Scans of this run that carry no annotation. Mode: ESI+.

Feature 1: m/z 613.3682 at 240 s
{"msms": [[132.071,60],[300.922,47],[343.058,57],[383.957,67],[389.012,41],[396.193,55],[410.782,86],[413.327,34],[451.008,59],[453.018,60],[454.998,72],[460.902,91],[466.774,45],[469.966,71],[470.415,88],[477.761,34],[480.950,52],[498.862,53],[499.863,91],[500.922,100],[514.303,78],[519.140,59],[525.942,47],[528.771,55],[531.977,60],[533.734,55],[541.557,33],[560.229,62],[563.134,52],[578.747,64],[580.630,53],[598.643,76],[600.309,53],[611.376,52]]}

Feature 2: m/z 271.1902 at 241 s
{"msms": [[107.048,26],[131.087,21],[155.039,24],[165.026,19],[168.078,23],[169.086,24],[175.895,26],[178.119,33],[184.114,60],[185.116,73],[186.096,23],[196.113,49],[197.101,24],[198.126,56],[199.132,45],[201.049,24],[203.095,30],[208.922,26],[210.866,26],[211.138,17],[212.111,55],[212.148,38],[213.161,18],[226.158,100],[227.159,21],[229.134,32],[237.923,28],[241.136,24],[254.154,28],[256.180,21]]}

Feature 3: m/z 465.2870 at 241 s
{"msms": [[99.074,71],[138.066,64],[185.122,67],[187.107,59],[203.143,73],[207.137,73],[208.986,51],[211.152,52],[228.158,65],[255.178,73],[259.065,56],[295.223,98],[303.185,54],[305.177,87],[306.138,43],[310.924,52],[311.932,46],[319.244,73],[331.181,49],[334.850,54],[336.118,46],[336.217,57],[336.903,56],[337.250,51],[344.017,71],[358.885,56],[366.893,44],[376.154,67],[401.867,94],[404.329,64],[412.279,49],[413.291,68],[422.355,100],[423.001,57],[446.850,56],[463.366,60]]}

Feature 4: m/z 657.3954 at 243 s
{"msms": [[177.111,54],[228.130,68],[255.079,61],[298.122,66],[325.163,100],[339.252,43],[349.182,41],[375.123,39],[386.210,59],[402.657,38],[413.266,64],[414.241,79],[488.782,63],[505.802,25],[508.384,38],[509.336,18],[541.890,29],[550.752,63],[566.786,34],[600.889,55],[655.236,27]]}

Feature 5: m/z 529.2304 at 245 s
{"msms": [[135.071,9],[136.076,27],[137.078,9],[185.111,9],[248.103,18],[251.118,10],[260.108,11],[263.114,9],[264.123,10],[277.137,15],[292.146,28],[303.115,9],[321.122,100],[322.125,44],[322.163,11],[323.130,17],[338.148,56],[340.849,10],[362.112,9],[366.990,10],[379.290,12],[389.357,9],[395.173,14],[411.177,10],[437.142,10],[439.166,13],[440.188,14],[442.204,10],[445.844,12],[455.202,12],[468.185,13],[484.190,26],[485.195,11],[486.191,16],[493.837,10],[495.147,9]]}

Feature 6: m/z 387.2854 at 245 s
{"msms": [[119.007,11],[124.082,18],[129.089,16],[139.053,16],[178.121,43],[205.131,100],[205.173,16],[206.132,15],[207.031,5],[232.031,17],[275.105,16],[282.898,22],[283.126,22],[300.895,19],[305.069,14],[306.322,16],[316.125,12],[325.163,14],[367.873,11]]}

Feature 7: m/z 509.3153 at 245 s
{"msms": [[197.126,61],[288.922,54],[293.896,49],[301.026,42],[305.160,54],[327.155,64],[331.848,73],[349.896,60],[353.162,39],[376.366,55],[380.388,52],[390.879,100],[392.028,21],[392.845,37],[397.271,25],[399.222,36],[406.111,40],[406.845,60],[431.831,63],[460.214,36],[471.080,48],[472.195,57],[496.344,39],[500.993,60],[507.249,58],[507.285,70]]}

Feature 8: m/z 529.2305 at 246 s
{"msms": [[136.075,29],[245.195,5],[246.081,5],[248.113,5],[249.112,8],[250.094,4],[259.225,4],[263.120,18],[264.120,4],[265.137,6],[277.134,19],[290.135,4],[292.141,4],[296.084,5],[304.097,4],[306.138,5],[307.110,4],[311.999,5],[316.880,4],[321.122,100],[322.125,23],[334.096,4],[338.151,19],[339.152,12],[376.131,5],[410.161,5],[439.163,8],[440.204,6],[462.707,5],[463.872,5],[466.179,5],[484.182,18],[485.185,8],[495.142,5],[501.218,9],[512.175,5]]}

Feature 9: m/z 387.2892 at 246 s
{"msms": [[98.983,23],[123.925,7],[127.006,20],[149.063,16],[157.040,19],[167.977,17],[178.116,25],[205.130,100],[205.918,7],[206.135,20],[210.089,10],[234.088,17],[240.070,23],[253.074,19],[261.122,16],[271.936,15],[291.037,15],[291.917,13],[292.908,13],[304.896,20],[312.217,18],[314.895,22],[319.891,15],[324.963,7],[326.925,27],[328.128,13],[328.897,25],[331.873,21],[335.050,14],[338.363,23],[341.931,12],[344.275,17],[346.854,18],[347.162,13],[347.934,25],[368.202,25]]}

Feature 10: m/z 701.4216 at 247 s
{"msms": [[102.096,69],[314.913,65],[353.828,58],[433.309,100],[457.728,55],[494.913,100],[514.272,58],[555.912,60],[574.002,58],[577.838,47],[590.823,36],[616.055,47],[616.722,85],[620.767,20],[699.369,36]]}

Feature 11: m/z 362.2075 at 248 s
{"msms": [[117.089,28],[133.083,32],[151.109,26],[156.131,32],[163.132,9],[183.149,51],[184.092,21],[192.147,24],[198.131,33],[205.128,100],[207.100,20],[207.128,34],[215.081,19],[232.080,25],[238.067,26],[250.034,27],[255.057,22],[267.106,25],[277.879,30],[289.129,6],[305.856,32],[306.918,34],[315.860,22],[316.887,23],[319.222,25],[330.280,28],[336.199,25],[338.381,34],[346.335,34],[360.199,26]]}

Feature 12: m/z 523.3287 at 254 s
{"msms": [[205.119,45],[207.093,57],[223.078,60],[228.058,46],[240.906,52],[246.109,55],[275.088,66],[289.304,57],[304.898,29],[311.183,45],[320.001,20],[321.227,55],[340.871,72],[349.152,72],[359.258,32],[362.873,60],[366.968,17],[380.885,43],[384.884,65],[389.832,72],[395.983,68],[414.273,52],[429.848,35],[430.892,100],[456.280,61],[463.087,42],[463.130,37],[466.313,55],[469.827,48],[472.938,49],[503.303,52],[504.764,71],[505.833,14],[517.281,18],[521.294,40]]}

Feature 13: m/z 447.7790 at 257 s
{"msms": [[102.070,90],[133.082,72],[144.070,47],[175.947,45],[194.081,53],[210.121,78],[216.053,53],[261.128,78],[262.117,77],[309.906,78],[310.916,28],[320.856,63],[328.174,45],[328.805,72],[332.882,73],[341.235,87],[342.899,67],[347.173,83],[353.004,78],[357.137,47],[359.677,53],[361.968,60],[397.759,67],[397.847,72],[405.417,83],[406.841,53],[415.490,57],[416.135,35],[418.091,68],[426.048,100],[431.901,45],[433.189,38],[436.181,62],[446.269,55]]}

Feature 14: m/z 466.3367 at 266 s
{"msms": [[129.028,25],[129.069,25],[153.995,29],[158.181,25],[183.121,35],[184.086,25],[185.133,26],[188.936,24],[198.112,28],[200.156,24],[213.162,72],[225.168,29],[227.141,42],[227.182,29],[228.152,42],[229.161,38],[231.189,25],[243.182,25],[253.198,25],[281.187,34],[286.171,24],[303.934,33],[316.187,37],[319.240,100],[320.242,30],[330.877,24],[337.252,50],[337.898,25],[355.254,27],[357.871,29],[382.877,28],[392.368,26],[412.284,90],[413.290,61],[464.236,42],[464.734,26]]}

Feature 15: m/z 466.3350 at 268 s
{"msms": [[95.095,32],[103.072,30],[115.050,28],[131.084,33],[136.074,28],[158.081,29],[159.114,27],[160.085,32],[171.110,30],[171.989,28],[181.096,28],[185.092,34],[186.136,31],[197.126,32],[199.151,31],[213.159,52],[235.827,28],[242.203,27],[253.159,31],[255.168,34],[263.152,28],[293.226,44],[310.278,28],[319.240,100],[327.083,31],[337.255,89],[357.217,28],[362.351,34],[386.304,31],[395.825,28],[412.285,30],[413.287,42],[414.308,34],[420.026,33],[452.285,42],[464.249,50]]}

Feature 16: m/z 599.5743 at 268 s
{"msms": [[135.050,63],[171.149,48],[216.959,80],[259.090,53],[264.899,65],[290.877,72],[355.143,68],[370.968,100],[380.132,75],[396.229,47],[399.206,33],[402.761,72],[409.842,62],[416.956,35],[460.419,58],[461.414,47],[469.875,38],[478.992,60],[487.417,80],[504.269,78],[505.218,57],[505.252,40],[508.730,70],[533.950,37],[559.903,48],[566.189,37],[596.343,58],[597.241,50]]}

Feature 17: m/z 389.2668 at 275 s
{"msms": [[114.098,46],[149.016,57],[150.029,60],[160.111,56],[175.122,61],[189.149,63],[193.081,56],[199.998,56],[208.054,50],[223.096,56],[226.103,56],[226.127,89],[229.084,53],[254.170,60],[256.126,60],[256.974,61],[261.022,50],[261.946,53],[267.900,65],[271.860,46],[281.891,64],[282.861,50],[291.186,54],[302.977,78],[309.885,69],[313.353,68],[318.867,71],[318.902,85],[327.396,65],[335.181,61],[335.936,53],[349.900,57],[351.984,69],[364.445,53],[387.229,100],[387.286,58]]}

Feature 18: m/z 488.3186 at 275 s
{"msms": [[129.055,79],[132.105,62],[156.037,80],[163.076,80],[199.905,66],[216.007,61],[220.937,68],[241.980,93],[247.084,68],[270.120,64],[289.128,64],[304.868,80],[315.093,82],[320.924,80],[342.914,84],[387.012,68],[388.078,61],[392.797,84],[392.868,79],[407.106,66],[409.242,62],[413.263,79],[414.294,79],[418.282,86],[422.158,100],[428.854,64],[434.802,75],[440.891,80],[446.855,71],[450.403,73],[452.285,73],[456.283,80],[470.313,91],[471.294,84],[472.260,79],[486.259,66]]}

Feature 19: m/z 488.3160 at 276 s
{"msms": [[96.041,83],[163.040,83],[163.096,94],[174.057,70],[191.109,79],[200.981,87],[218.130,68],[231.089,68],[241.191,85],[243.136,89],[249.113,70],[257.871,72],[269.953,66],[288.158,72],[295.075,75],[299.192,72],[314.856,92],[322.216,68],[332.864,75],[333.049,85],[334.839,72],[336.078,83],[349.130,91],[361.094,70],[383.321,70],[408.501,100],[410.840,87],[419.219,92],[422.179,70],[429.840,87],[446.881,75],[453.302,68],[466.796,68],[470.279,70],[476.947,68],[486.277,75]]}

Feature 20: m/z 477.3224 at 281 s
{"msms": [[176.003,97],[223.093,75],[231.858,48],[249.153,60],[250.998,55],[255.050,42],[258.985,38],[262.965,100],[275.125,63],[282.149,75],[303.119,60],[315.008,68],[316.880,53],[318.888,30],[331.199,57],[353.858,55],[354.697,30],[355.751,40],[357.872,77],[369.061,25],[371.259,53],[372.184,18],[380.373,23],[402.314,82],[412.692,43],[416.184,45],[420.161,40],[429.853,65],[430.042,57],[436.788,63],[438.237,53],[442.280,45],[474.325,52],[475.262,65],[475.306,52]]}

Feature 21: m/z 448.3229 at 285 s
{"msms": [[123.076,74],[131.067,95],[140.139,68],[143.083,63],[158.090,47],[164.919,70],[173.131,58],[199.081,63],[224.991,65],[228.101,86],[234.073,96],[235.138,61],[240.092,79],[241.207,77],[265.187,53],[283.062,63],[290.196,89],[307.152,82],[312.083,68],[317.050,72],[319.244,63],[335.185,58],[337.170,70],[337.251,60],[344.837,74],[347.919,65],[352.000,91],[357.420,100],[373.060,89],[376.845,72],[407.826,60],[410.842,60],[412.288,51],[424.932,60],[439.008,82],[446.370,75]]}

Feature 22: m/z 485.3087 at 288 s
{"msms": [[114.973,29],[133.086,27],[141.067,24],[158.092,26],[166.086,28],[175.106,30],[191.131,27],[259.113,33],[264.902,34],[270.991,28],[278.872,28],[283.126,30],[315.043,28],[344.165,26],[348.822,29],[349.193,24],[350.247,36],[375.170,26],[379.787,35],[382.087,40],[395.164,26],[403.189,26],[410.778,26],[412.282,100],[420.031,29],[424.882,41],[425.247,27],[428.257,27],[429.527,46],[430.283,27],[431.289,28],[434.304,35],[446.856,43],[448.311,31],[464.309,27],[466.325,30]]}

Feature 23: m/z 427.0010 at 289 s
{"msms": [[89.061,19],[101.059,23],[119.086,28],[133.105,29],[144.073,17],[165.090,17],[184.122,20],[209.141,17],[209.902,17],[238.045,24],[238.178,17],[250.176,21],[251.115,20],[260.245,26],[269.918,21],[279.105,17],[284.873,19],[289.792,21],[300.250,24],[301.890,29],[341.364,19],[351.888,20],[351.916,36],[353.919,49],[355.912,16],[356.890,19],[358.904,30],[359.255,20],[361.866,28],[379.051,22],[384.222,22],[406.898,18],[406.976,73],[408.971,100],[410.965,18],[412.995,18]]}

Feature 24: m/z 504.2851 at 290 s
{"msms": [[133.102,76],[159.100,63],[204.177,41],[211.042,47],[214.095,51],[220.110,75],[236.127,92],[274.119,64],[278.118,90],[280.030,100],[298.187,37],[302.087,73],[317.039,46],[337.221,53],[338.927,64],[341.180,63],[344.124,61],[350.880,42],[359.364,39],[361.238,39],[374.238,54],[394.223,53],[395.259,61],[409.206,66],[414.420,73],[425.252,63],[433.823,81],[435.745,71],[455.168,37],[465.554,85],[479.803,54],[486.269,41],[487.270,42],[490.182,61],[502.260,51],[502.335,41]]}

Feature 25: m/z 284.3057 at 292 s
{"msms": [[51.030,17],[64.041,23],[126.966,27],[128.051,19],[131.078,19],[132.087,28],[138.106,17],[144.094,22],[169.091,18],[169.111,31],[170.097,24],[174.088,22],[178.108,25],[184.109,100],[184.149,17],[185.111,16],[186.122,23],[194.111,29],[198.016,18],[198.088,24],[198.122,24],[206.055,17],[206.902,19],[212.145,40],[218.957,17],[220.051,20],[224.156,22],[226.924,25],[228.055,22],[234.140,18],[238.153,24],[238.937,31],[239.158,27],[254.910,22],[255.136,22],[269.919,57]]}

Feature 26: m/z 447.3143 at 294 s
{"msms": [[44.988,64],[103.050,37],[119.086,57],[130.048,43],[159.093,51],[179.008,53],[187.107,38],[203.140,30],[212.117,44],[212.839,34],[213.161,49],[225.003,52],[227.147,94],[249.893,52],[255.190,42],[265.103,39],[268.126,52],[275.112,43],[299.061,36],[303.140,30],[305.202,40],[317.039,57],[317.891,53],[319.229,48],[337.240,36],[338.258,36],[348.387,46],[358.286,30],[359.086,40],[369.131,46],[379.373,39],[399.409,33],[414.850,37],[428.303,45],[440.257,58],[445.280,100]]}

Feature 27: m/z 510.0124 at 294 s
{"msms": [[67.929,53],[109.098,90],[133.100,71],[174.026,88],[273.247,56],[284.927,76],[326.928,71],[329.911,54],[333.086,78],[343.383,54],[345.421,73],[349.231,53],[383.805,59],[388.698,59],[392.676,100],[395.339,78],[404.145,56],[409.939,88],[415.682,100],[420.047,71],[423.841,71],[430.824,56],[442.498,92],[445.471,80],[456.252,54],[456.818,54],[457.993,71],[465.043,64],[468.096,83],[474.291,78],[480.868,68],[507.053,75],[507.300,75],[507.807,85],[508.255,63],[508.300,64]]}

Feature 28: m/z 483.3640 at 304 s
{"msms": [[151.075,29],[161.127,31],[193.103,33],[208.957,24],[211.141,35],[214.165,33],[225.123,28],[227.152,33],[227.179,33],[235.766,27],[238.178,39],[239.179,46],[273.168,24],[279.201,33],[291.180,27],[319.233,33],[325.936,35],[336.257,31],[337.252,100],[338.184,34],[359.901,27],[365.187,27],[371.264,35],[404.773,29],[409.984,25],[412.290,63],[412.434,30],[413.282,31],[413.296,48],[422.241,29],[423.309,25],[425.962,30],[427.208,33],[430.298,37],[478.497,29],[481.261,25]]}

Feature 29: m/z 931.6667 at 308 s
{"msms": [[241.924,16],[278.214,13],[300.363,7],[412.285,14],[412.340,12],[413.287,18],[430.291,31],[430.823,5],[431.306,10],[432.300,15],[448.306,29],[448.686,4],[449.314,28],[466.320,100],[467.322,19],[468.298,13],[470.156,12],[488.302,12],[701.391,9],[711.665,13],[727.871,12],[734.081,10],[772.641,9],[772.868,6],[792.378,14],[797.136,11],[800.855,14],[804.103,8],[824.361,15],[827.644,6],[831.284,10],[836.163,7],[848.925,11],[891.418,13]]}

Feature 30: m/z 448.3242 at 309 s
{"msms": [[105.072,29],[110.046,35],[122.095,28],[132.098,35],[135.116,36],[158.083,28],[159.114,38],[167.142,38],[172.093,60],[173.129,34],[209.133,37],[211.138,29],[213.169,33],[224.063,32],[227.191,29],[237.170,30],[243.172,33],[250.167,33],[268.155,33],[280.930,33],[288.861,30],[291.193,32],[319.246,29],[320.238,45],[337.255,100],[338.265,66],[349.230,30],[358.173,33],[360.176,29],[365.822,31],[369.861,35],[390.218,32],[407.131,30],[412.280,55],[413.275,40],[433.202,34]]}

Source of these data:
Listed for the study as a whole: Acropora, Porites
Acquired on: maXis
Preparation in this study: Tissue discs extracted in 70% methanol/30% water; Bruker maXis qTOF, water-acetonitrile gradient with 0.1% formic acid, 0.5 ml/min, positive mode data-dependent MS/MS.
This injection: material: coral or algae tissue disc; extract: 70% methanol; setting: Starbuck island; method: maXis qTOF positive mode; transect sample: C
Dataset: Southern Line Islands Coral Interactions metabolome
